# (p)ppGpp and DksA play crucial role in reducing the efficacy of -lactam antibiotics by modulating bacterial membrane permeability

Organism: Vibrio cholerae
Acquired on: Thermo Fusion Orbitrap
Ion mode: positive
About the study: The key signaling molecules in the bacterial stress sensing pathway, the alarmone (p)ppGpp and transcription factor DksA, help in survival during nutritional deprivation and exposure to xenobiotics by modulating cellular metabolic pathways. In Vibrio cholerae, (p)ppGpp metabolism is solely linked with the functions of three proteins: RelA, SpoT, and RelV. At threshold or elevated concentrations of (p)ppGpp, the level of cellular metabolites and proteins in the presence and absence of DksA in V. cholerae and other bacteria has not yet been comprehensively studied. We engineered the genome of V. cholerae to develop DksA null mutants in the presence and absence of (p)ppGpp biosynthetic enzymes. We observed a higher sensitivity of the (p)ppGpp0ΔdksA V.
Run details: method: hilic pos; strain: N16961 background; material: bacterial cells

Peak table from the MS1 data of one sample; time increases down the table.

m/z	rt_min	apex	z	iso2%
297.2398	5.79	1.3e4	-	-
220.9414	5.79	1.3e4	-	-
318.7248	5.79	1.1e4	-	-
452.6070	5.79	1.0e4	-	-
112.1122	5.79	9.4e3	-	-
283.2245	5.79	9.1e3	-	-
372.9467	5.79	8.3e3	-	-
504.2662	5.79	8.1e3	-	-
528.5378	5.79	8.1e3	-	-
526.5405	5.79	7.6e3	-	-
620.4416	5.79	7.2e3	-	-
204.2201	5.79	6.7e3	-	-
296.9275	5.79	6.2e3	-	-
176.8753	5.81	9.3e4	-	-
534.2772	5.81	5.5e4	-	-
160.9014	5.81	4.6e4	-	-
362.1922	5.81	4.3e4	-	-
148.0605	5.81	2.0e4	-	-
403.2189	5.81	2.0e4	-	-
243.1340	5.81	2.0e4	-	-
174.1601	5.81	1.7e4	-	-
278.9555	5.81	1.4e4	-	-
296.0296	5.81	1.3e4	-	-
220.0638	5.81	1.3e4	-	-
158.0964	5.81	1.2e4	-	-
332.8942	5.81	1.1e4	-	-
168.8622	5.81	1.0e4	-	-
199.1693	5.81	1.0e4	-	-
380.6724	5.81	9.6e3	-	-
490.2511	5.81	9.1e3	-	-
560.4857	5.81	8.8e3	-	-
400.1484	5.81	8.5e3	-	-
162.8996	5.81	8.2e3	-	-
222.7961	5.81	7.9e3	-	-
228.8180	5.81	7.8e3	-	-
99.0806	5.81	7.4e3	-	-
376.6836	5.81	6.5e3	-	-
488.2716	5.81	6.4e3	-	-
530.5351	5.81	6.1e3	-	-
360.1878	5.81	6.0e3	-	-
94.9297	5.84	6.7e4	-	-
209.1284	5.84	6.6e4	-	-
463.2399	5.84	3.6e4	-	-
130.0976	5.84	3.1e4	-	-
236.9153	5.84	2.7e4	-	-
236.1493	5.84	2.2e4	-	-
178.8734	5.84	2.2e4	-	-
429.2340	5.84	1.6e4	-	-
528.3030	5.84	1.3e4	-	-
291.0477	5.84	1.2e4	-	-
419.2138	5.84	1.1e4	-	-
96.9279	5.84	9.4e3	-	-
270.1183	5.84	9.3e3	-	-
172.8513	5.84	8.5e3	-	-
144.9275	5.84	8.5e3	-	-
201.0263	5.84	7.8e3	-	-
326.7378	5.84	6.3e3	-	-
307.0440	5.87	4.8e4	-	-
332.1816	5.87	4.4e4	1	-
184.1444	5.87	3.8e4	-	-
262.9121	5.87	3.7e4	-	-
323.0987	5.87	2.6e4	-	-
334.1609	5.87	2.3e4	-	-
246.9382	5.87	2.3e4	-	-
336.8447	5.87	1.9e4	-	-
207.0975	5.87	1.7e4	-	-
320.8708	5.87	1.4e4	-	-
78.9558	5.87	1.3e4	-	-
303.1664	5.87	1.3e4	-	-
98.9190	5.87	1.1e4	-	-
405.1982	5.87	1.1e4	-	-
338.8422	5.87	1.1e4	-	-
370.1376	5.87	8.9e3	-	-
200.1282	5.87	7.6e3	-	-
217.1071	5.87	7.2e3	-	-
224.1281	5.87	6.5e3	-	-
306.3003	5.87	6.0e3	-	-
259.0925	5.90	7.5e4	-	-
335.0043	5.90	5.2e4	-	-
251.9671	5.90	3.7e4	-	-
348.1766	5.90	3.1e4	-	-
191.1026	5.90	1.9e4	-	-
248.1241	5.90	1.5e4	-	-
279.1006	5.90	1.2e4	-	-
460.2402	5.90	1.1e4	-	-
314.2173	5.90	1.1e4	-	-
85.0762	5.93	3.2e4	-	-
269.1497	5.93	2.6e4	-	-
218.1136	5.93	2.5e4	-	-
299.1004	5.93	2.3e4	-	-
304.1504	5.93	2.0e4	-	-
337.0563	5.93	1.7e4	-	-
356.1220	5.93	1.5e4	-	-
373.2083	5.93	1.4e4	-	-
810.1332	5.93	1.4e4	-	-
470.2806	5.93	8.7e3	-	-
248.1857	5.93	7.8e3	-	-
203.1026	5.93	6.5e3	-	-
382.9180	5.96	9.3e4	-	-
420.8739	5.96	7.9e4	-	-
